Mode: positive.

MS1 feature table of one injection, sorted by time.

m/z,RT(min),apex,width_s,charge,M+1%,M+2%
174.982,8.32,6.5e0,3,-,-,-
147.931,8.32,4.1e0,4,-,-,-
228.204,8.33,3.4e1,4,-,-,-
154.007,8.33,6.0e0,5,-,-,-
128.951,8.34,4.4e1,6,-,-,-
143.965,8.35,1.8e1,3,-,-,-
116.970,8.35,5.1e0,4,-,-,-
156.970,8.35,2.6e1,3,-,-,-
158.008,8.37,3.5e1,9,-,-,-
112.964,8.38,1.2e1,9,-,-,-
117.931,8.38,1.1e1,5,-,-,-
129.045,8.38,9.1e0,2,-,-,-
453.799,8.38,4.1e0,3,-,-,-
113.967,8.40,4.5e1,5,-,-,-
208.945,8.40,1.0e1,5,-,-,-
102.030,8.41,2.1e1,6,-,-,-
147.967,8.41,1.3e1,4,-,-,-
181.125,8.41,9.0e0,5,-,-,-
139.024,8.46,2.0e1,4,-,-,-
117.960,8.47,9.1e0,5,-,-,-
547.262,8.47,4.1e0,4,-,-,-
119.049,8.49,6.1e0,4,-,-,-
111.520,8.50,2.8e1,8,-,-,-
130.007,8.50,1.2e1,4,-,-,-
242.891,8.50,6.1e0,4,-,-,-
127.970,8.52,5.1e0,5,-,-,-
147.964,8.53,8.4e0,4,-,-,-
110.970,8.53,3.0e0,5,-,-,-
178.995,8.54,6.1e0,6,-,-,-
182.984,8.55,3.8e1,11,-,-,-
140.993,8.55,1.4e1,9,-,-,-
124.955,8.55,5.1e0,5,-,-,-
147.052,8.56,5.1e0,6,-,-,-
110.517,8.57,1.0e1,5,-,-,-
208.937,8.57,8.0e0,4,-,-,-
102.029,8.57,1.5e1,5,-,-,-
111.984,8.57,1.3e1,4,-,-,-
101.071,8.57,1.2e1,6,-,-,-
100.509,8.60,2.5e1,5,-,-,-
126.972,8.62,8.1e0,3,-,-,-
113.966,8.63,4.8e1,20,-,-,-
160.971,8.63,5.8e0,5,-,-,-
137.998,8.65,6.1e0,3,-,-,-
115.961,8.66,1.1e1,4,-,-,-
158.003,8.67,3.8e1,3,-,-,-
112.535,8.67,9.3e0,5,-,-,-
147.963,8.68,1.3e1,3,-,-,-
165.986,8.68,1.2e1,4,-,-,-
234.958,8.68,8.1e0,4,-,-,-
182.991,8.68,3.9e1,7,-,-,-
109.022,8.68,7.1e0,5,-,-,-
160.960,8.68,6.1e0,4,-,-,-
111.978,8.70,1.5e1,6,-,-,-
112.519,8.70,1.4e1,13,-,-,-
130.011,8.70,1.3e1,3,-,-,-
140.951,8.70,5.1e0,3,-,-,-
128.956,8.72,3.9e1,8,-,-,-
154.995,8.73,2.9e1,4,-,-,-
115.971,8.73,1.5e1,6,-,-,-
145.949,8.73,1.3e1,5,-,-,-
110.020,8.73,6.1e1,48,-,-,-
143.966,8.73,2.0e1,5,-,-,-
139.984,8.74,2.1e1,6,-,-,-
282.908,8.75,1.8e1,5,-,-,-
114.027,8.75,6.2e0,6,-,-,-
148.974,8.76,7.4e0,7,-,-,-
140.954,8.76,7.1e0,3,-,-,-
100.512,8.77,3.2e1,11,-,-,-
201.001,8.77,1.5e1,5,-,-,-
171.997,8.81,3.5e1,7,-,-,-
100.508,8.83,2.6e1,11,-,-,-
156.963,8.84,1.7e1,5,-,-,-
149.953,8.84,2.5e1,5,-,-,-
165.982,8.84,1.1e1,3,-,-,-
124.968,8.84,4.1e0,5,-,-,-
143.961,8.85,2.4e1,7,-,-,-
154.005,8.87,9.9e0,3,-,-,-
129.950,8.90,5.4e0,6,-,-,-
114.977,8.90,1.3e1,4,-,-,-
130.008,8.91,1.4e1,8,-,-,-
137.976,8.91,4.1e0,4,-,-,-
112.524,8.93,2.6e1,4,-,-,-
201.013,8.93,2.6e1,5,-,-,-
140.998,8.93,1.6e1,3,-,-,-
113.959,8.94,3.2e1,5,-,-,-
139.984,8.94,1.9e1,4,-,-,-
139.025,8.94,1.6e1,4,-,-,-
177.000,8.94,5.1e0,3,-,-,-
114.973,8.95,9.1e0,4,-,-,-
208.933,8.95,8.1e0,4,-,-,-
117.947,8.97,5.5e0,3,-,-,-
165.989,8.98,1.0e1,5,-,-,-
129.044,8.98,1.0e1,4,-,-,-
110.521,8.99,9.1e0,7,-,-,-
119.052,8.99,8.1e0,3,-,-,-
147.966,9.01,1.5e1,8,-,-,-
100.512,9.01,2.8e1,4,-,-,-
183.982,9.01,8.5e0,5,-,-,-
128.952,9.02,4.0e1,4,-,-,-
100.013,9.02,1.2e1,5,-,-,-
284.886,9.02,5.6e0,6,-,-,-
112.015,9.03,8.4e1,4,-,-,-
141.963,9.04,7.3e1,21,-,-,-
182.985,9.04,3.6e1,5,-,-,-
474.233,9.04,1.9e1,5,-,-,-
101.069,9.04,1.7e1,6,-,-,-
159.962,9.05,2.7e1,4,-,-,-
165.983,9.05,1.2e1,3,-,-,-
145.926,9.05,1.0e1,11,-,-,-
102.032,9.05,8.1e0,4,-,-,-
466.225,9.06,7.8e1,6,-,-,-
110.024,9.07,4.5e1,3,-,-,-
143.032,9.08,8.1e0,3,-,-,-
467.225,9.09,2.8e1,6,-,-,-
112.965,9.09,1.0e1,2,-,-,-
113.968,9.10,5.3e1,15,-,-,-
143.955,9.10,2.2e1,6,-,-,-
156.959,9.11,1.5e1,5,-,-,-
204.964,9.11,9.1e0,2,-,-,-
130.002,9.11,7.4e0,4,-,-,-
110.019,9.12,5.8e1,11,-,-,-
259.905,9.12,1.2e1,3,-,-,-
466.232,9.12,6.2e1,3,-,-,-
140.997,9.12,2.2e1,4,-,-,-
474.258,9.12,2.2e1,3,-,-,-
112.518,9.12,1.9e1,8,-,-,-
145.937,9.13,1.9e1,5,-,-,-
171.997,9.14,2.9e1,2,-,-,-
100.508,9.15,2.8e1,10,-,-,-
303.889,9.15,1.9e1,3,-,-,-
100.008,9.15,8.1e0,5,-,-,-
169.977,9.17,2.3e1,6,-,-,-
141.964,9.18,7.3e1,5,-,-,-
184.989,9.19,4.6e1,5,-,-,-
101.009,9.19,6.1e0,4,-,-,-
128.956,9.20,5.1e1,4,-,-,-
102.034,9.20,1.1e1,4,-,-,-
358.807,9.20,5.1e0,7,-,-,-
159.965,9.21,2.5e1,5,-,-,-
105.069,9.21,1.7e1,3,-,-,-
210.929,9.21,5.1e0,5,-,-,-
143.965,9.23,2.8e1,4,-,-,-
160.030,9.23,4.1e0,6,-,-,-
113.509,9.23,3.3e0,4,-,-,-
283.907,9.24,3.5e0,4,-,-,-
113.017,9.25,1.5e1,5,-,-,-
140.996,9.26,1.8e1,4,-,-,-
144.980,9.26,7.1e0,3,-,-,-
101.515,9.26,6.1e0,3,-,-,-
115.966,9.27,1.3e1,6,-,-,-
101.041,9.27,6.6e0,5,-,-,-
117.949,9.28,6.1e0,3,-,-,-
130.969,9.29,9.2e1,9,-,-,-
113.968,9.32,4.9e1,19,-,-,-
100.512,9.32,3.1e1,4,-,-,-
158.004,9.32,2.4e1,4,-,-,-
113.022,9.33,1.8e1,5,-,-,-
156.960,9.34,2.0e1,4,-,-,-
165.995,9.34,8.1e0,4,-,-,-
171.999,9.35,3.1e1,4,-,-,-
153.985,9.37,1.4e1,8,-,-,-
147.966,9.37,1.2e1,3,-,-,-
114.973,9.37,8.6e0,3,-,-,-
111.643,9.38,4.1e0,6,-,-,-
141.965,9.39,7.5e1,12,-,-,-
154.998,9.39,2.8e1,3,-,-,-
131.970,9.39,7.1e0,8,-,-,-
275.893,9.40,1.2e1,8,-,-,-
257.931,9.41,5.1e0,5,-,-,-
169.983,9.42,1.8e1,6,-,-,-
101.047,9.42,8.1e0,4,-,-,-
101.013,9.45,4.8e0,4,-,-,-
157.036,9.47,7.7e0,4,-,-,-
101.073,9.50,1.0e1,4,-,-,-
102.040,9.50,8.8e0,6,-,-,-
100.009,9.50,7.1e0,6,-,-,-
111.517,9.52,2.7e1,4,-,-,-
110.525,9.52,1.0e1,6,-,-,-
147.967,9.55,2.5e1,4,-,-,-
170.979,9.55,5.1e0,4,-,-,-
100.512,9.56,3.2e1,16,-,-,-
111.522,9.56,2.9e1,4,-,-,-
139.013,9.56,1.0e1,3,-,-,-
169.977,9.57,2.1e1,3,-,-,-
130.968,9.58,8.8e1,5,-,-,-
172.986,9.58,1.8e1,3,-,-,-
154.998,9.60,3.1e1,4,-,-,-
184.989,9.61,5.2e1,4,-,-,-
142.963,9.61,1.2e1,6,-,-,-
151.943,9.63,3.0e0,3,-,-,-
115.966,9.65,1.7e1,6,-,-,-
141.959,9.66,6.9e1,3,-,-,-
115.959,9.66,1.2e1,4,-,-,-
125.975,9.66,5.1e0,4,-,-,-
143.965,9.67,2.8e1,7,-,-,-
171.994,9.67,2.5e1,7,-,-,-
147.967,9.67,1.5e1,5,-,-,-
187.967,9.68,1.0e1,4,-,-,-
113.965,9.69,5.1e1,7,-,-,-
159.965,9.69,2.9e1,5,-,-,-
102.091,9.69,6.1e0,6,-,-,-
112.976,9.70,9.1e0,4,-,-,-
124.962,9.71,5.1e0,3,-,-,-
113.014,9.72,2.2e1,9,-,-,-
139.018,9.72,9.6e0,3,-,-,-
113.969,9.73,4.7e1,7,-,-,-
182.982,9.73,3.7e1,3,-,-,-
149.955,9.73,1.6e1,5,-,-,-
184.991,9.74,5.9e1,7,-,-,-
141.962,9.75,6.9e1,7,-,-,-
130.008,9.75,1.5e1,5,-,-,-
110.519,9.75,1.2e1,7,-,-,-
139.987,9.77,2.7e1,6,-,-,-
239.902,9.77,5.2e0,4,-,-,-
202.980,9.78,6.2e0,7,-,-,-
143.041,9.78,5.1e0,6,-,-,-
111.524,9.79,3.7e1,9,-,-,-
102.024,9.79,1.3e1,7,-,-,-
274.877,9.79,5.1e0,5,-,-,-
101.070,9.80,1.1e1,5,-,-,-
170.979,9.80,7.1e0,4,-,-,-
143.961,9.81,2.5e1,8,-,-,-
171.992,9.82,2.6e1,5,-,-,-
129.966,9.82,4.1e0,6,-,-,-
102.083,9.83,3.0e0,2,-,-,-
254.910,9.83,5.1e0,3,-,-,-
420.777,9.83,4.1e0,5,-,-,-
243.888,9.84,1.1e1,5,-,-,-
147.953,9.86,1.0e1,6,-,-,-
129.047,9.86,8.1e0,4,-,-,-
113.015,9.87,2.2e1,3,-,-,-
188.979,9.87,4.1e0,5,-,-,-
124.960,9.88,7.3e0,5,-,-,-
221.054,9.88,5.1e0,6,-,-,-
115.970,9.88,1.2e1,5,-,-,-
117.972,9.88,4.1e0,4,-,-,-
110.018,9.89,6.1e1,8,-,-,-
113.967,9.89,5.6e1,25,-,-,-
112.955,9.89,9.1e0,6,-,-,-
201.012,9.90,2.0e1,7,-,-,-
102.034,9.91,9.3e0,4,-,-,-
111.518,9.92,4.0e1,4,-,-,-
169.981,9.92,1.7e1,5,-,-,-
110.523,9.92,1.0e1,3,-,-,-
341.840,9.92,6.1e0,4,-,-,-
159.965,9.93,2.1e1,13,-,-,-
111.978,9.93,1.4e1,3,-,-,-
126.961,9.94,6.1e0,6,-,-,-
128.948,9.97,2.7e1,5,-,-,-
172.992,9.97,2.1e1,7,-,-,-
109.026,9.98,6.1e0,4,-,-,-
141.963,9.99,7.4e1,5,-,-,-
112.520,9.99,2.0e1,5,-,-,-
113.018,9.99,2.3e1,3,-,-,-
139.996,9.99,2.3e1,5,-,-,-
140.999,9.99,1.5e1,4,-,-,-
128.952,10.00,3.8e1,3,-,-,-
101.015,10.00,3.0e0,6,-,-,-
161.000,10.01,3.0e0,4,-,-,-
100.512,10.02,3.3e1,10,-,-,-
102.023,10.02,1.2e1,2,-,-,-
156.966,10.04,2.2e1,6,-,-,-
113.014,10.04,1.4e1,2,-,-,-
174.954,10.04,4.1e0,5,-,-,-
110.018,10.05,5.3e1,6,-,-,-
258.885,10.05,1.9e1,6,-,-,-
102.026,10.07,1.3e1,2,-,-,-
114.963,10.07,8.1e0,6,-,-,-
256.913,10.07,5.1e0,6,-,-,-
112.948,10.08,3.3e0,5,-,-,-
130.970,10.09,8.1e1,23,-,-,-
111.977,10.09,1.8e1,4,-,-,-
112.518,10.10,1.8e1,4,-,-,-
100.010,10.10,8.6e0,3,-,-,-
184.980,10.10,5.8e1,5,-,-,-
389.797,10.12,4.1e0,6,-,-,-
172.997,10.13,2.0e1,5,-,-,-
415.197,10.13,1.1e1,5,-,-,-
111.521,10.15,3.7e1,10,-,-,-
102.095,10.15,7.1e0,5,-,-,-
101.501,10.15,5.5e0,6,-,-,-
102.032,10.16,1.3e1,7,-,-,-
382.249,10.16,8.1e0,5,-,-,-
101.009,10.16,6.1e0,9,-,-,-
337.236,10.17,7.3e1,9,-,-,-
128.957,10.17,3.9e1,9,-,-,-
185.983,10.17,1.2e1,8,-,-,-
347.293,10.17,1.2e1,5,-,-,-
157.047,10.17,8.8e0,6,-,-,-
172.977,10.18,2.6e1,7,-,-,-
165.986,10.18,1.3e1,2,-,-,-
147.979,10.19,1.3e1,3,-,-,-
176.971,10.19,1.2e1,3,-,-,-
140.956,10.19,9.2e0,4,-,-,-
101.518,10.19,6.1e0,4,-,-,-
143.963,10.21,3.2e1,6,-,-,-
113.015,10.21,1.4e1,4,-,-,-
100.024,10.21,5.9e0,3,-,-,-
112.522,10.21,2.6e1,7,-,-,-
353.285,10.21,2.0e1,6,-,-,-
153.983,10.21,1.8e1,4,-,-,-
119.056,10.21,9.1e0,6,-,-,-
117.937,10.21,5.1e0,5,-,-,-
141.963,10.23,9.2e1,11,-,-,-
700.362,10.23,1.1e1,5,-,-,-
367.152,10.23,9.1e0,4,-,-,-
114.018,10.23,7.1e0,10,-,-,-
202.963,10.23,4.2e0,5,-,-,-
111.525,10.25,3.4e1,7,-,-,-
140.992,10.25,2.4e1,4,-,-,-
254.895,10.25,6.1e0,4,-,-,-
139.023,10.26,1.9e1,4,-,-,-
143.953,10.27,1.7e1,4,-,-,-
117.967,10.27,4.5e0,3,-,-,-
381.263,10.27,8.3e1,4,-,-,-
169.982,10.27,1.6e1,6,-,-,-
494.881,10.27,4.8e0,3,-,-,-
113.018,10.29,2.4e1,8,-,-,-
127.963,10.29,5.1e0,3,-,-,-
112.524,10.30,1.8e1,5,-,-,-
149.960,10.30,1.7e1,3,-,-,-
165.992,10.30,1.3e1,3,-,-,-
184.000,10.31,5.3e0,6,-,-,-
182.986,10.32,4.1e1,4,-,-,-
130.005,10.32,2.1e1,4,-,-,-
243.881,10.32,9.1e0,6,-,-,-
171.133,10.32,4.1e0,5,-,-,-
153.989,10.33,1.6e1,4,-,-,-
128.951,10.35,2.8e1,7,-,-,-
101.072,10.35,1.8e1,10,-,-,-
100.019,10.38,8.4e0,6,-,-,-
188.972,10.38,8.0e0,4,-,-,-
110.526,10.38,6.5e0,5,-,-,-
147.960,10.38,9.4e0,4,-,-,-
131.976,10.38,8.7e0,4,-,-,-
129.046,10.39,7.0e0,6,-,-,-
119.051,10.39,6.1e0,6,-,-,-
113.967,10.40,4.2e1,11,-,-,-
139.989,10.40,2.8e1,4,-,-,-
142.985,10.40,1.1e1,2,-,-,-
213.157,10.40,1.0e1,4,-,-,-
223.988,10.41,1.2e1,6,-,-,-
130.971,10.42,7.5e1,11,-,-,-
113.013,10.43,2.3e1,5,-,-,-
114.972,10.43,7.1e0,5,-,-,-
170.989,10.43,3.0e0,4,-,-,-
413.249,10.44,6.1e0,4,-,-,-
153.985,10.45,2.2e1,5,-,-,-
184.990,10.46,7.0e1,3,-,-,-
115.961,10.46,1.0e1,8,-,-,-
102.089,10.46,6.1e0,3,-,-,-
156.979,10.47,1.6e1,4,-,-,-
102.022,10.47,9.7e0,2,-,-,-
128.958,10.49,3.9e1,9,-,-,-
119.072,10.49,6.1e0,6,-,-,-
164.003,10.49,4.1e0,5,-,-,-
139.024,10.51,1.4e1,5,-,-,-
112.514,10.52,1.9e1,5,-,-,-
110.023,10.54,7.7e1,5,-,-,-
111.523,10.54,5.3e1,20,-,-,-
111.979,10.54,1.3e1,4,-,-,-
153.981,10.55,2.0e1,4,-,-,-
101.040,10.55,9.1e0,5,-,-,-
272.882,10.57,4.1e0,4,-,-,-
115.963,10.58,1.3e1,4,-,-,-
113.017,10.59,2.6e1,8,-,-,-
113.965,10.60,4.3e1,3,-,-,-
117.965,10.60,3.0e0,4,-,-,-
149.947,10.63,1.0e1,5,-,-,-
141.960,10.64,6.6e1,4,-,-,-
154.993,10.64,2.9e1,8,-,-,-
169.978,10.64,1.5e1,3,-,-,-
112.522,10.65,2.5e1,4,-,-,-
139.989,10.65,3.1e1,8,-,-,-
223.992,10.65,1.6e1,5,-,-,-
102.035,10.65,7.4e0,2,-,-,-
130.970,10.66,6.7e1,9,-,-,-
113.020,10.66,1.6e1,3,-,-,-
243.882,10.66,1.5e1,5,-,-,-
199.993,10.66,1.2e1,5,-,-,-
112.963,10.66,1.1e1,10,-,-,-
115.971,10.68,1.3e1,8,-,-,-
143.962,10.70,3.5e1,5,-,-,-
476.263,10.70,1.1e1,5,-,-,-
200.998,10.70,1.0e1,7,-,-,-
110.520,10.70,1.2e1,4,-,-,-
184.993,10.71,7.6e1,3,-,-,-
154.986,10.72,2.7e1,6,-,-,-
146.988,10.72,5.5e0,5,-,-,-
111.916,10.72,3.0e0,8,-,-,-
187.969,10.73,1.2e1,3,-,-,-
165.978,10.73,1.0e1,4,-,-,-
114.979,10.73,9.1e0,3,-,-,-
127.965,10.73,3.0e0,4,-,-,-
241.889,10.74,3.7e1,5,-,-,-
153.994,10.74,9.1e0,5,-,-,-
699.347,10.75,2.3e1,4,-,-,-
223.995,10.75,1.8e1,4,-,-,-
158.001,10.75,1.7e1,8,-,-,-
171.991,10.76,1.7e1,7,-,-,-
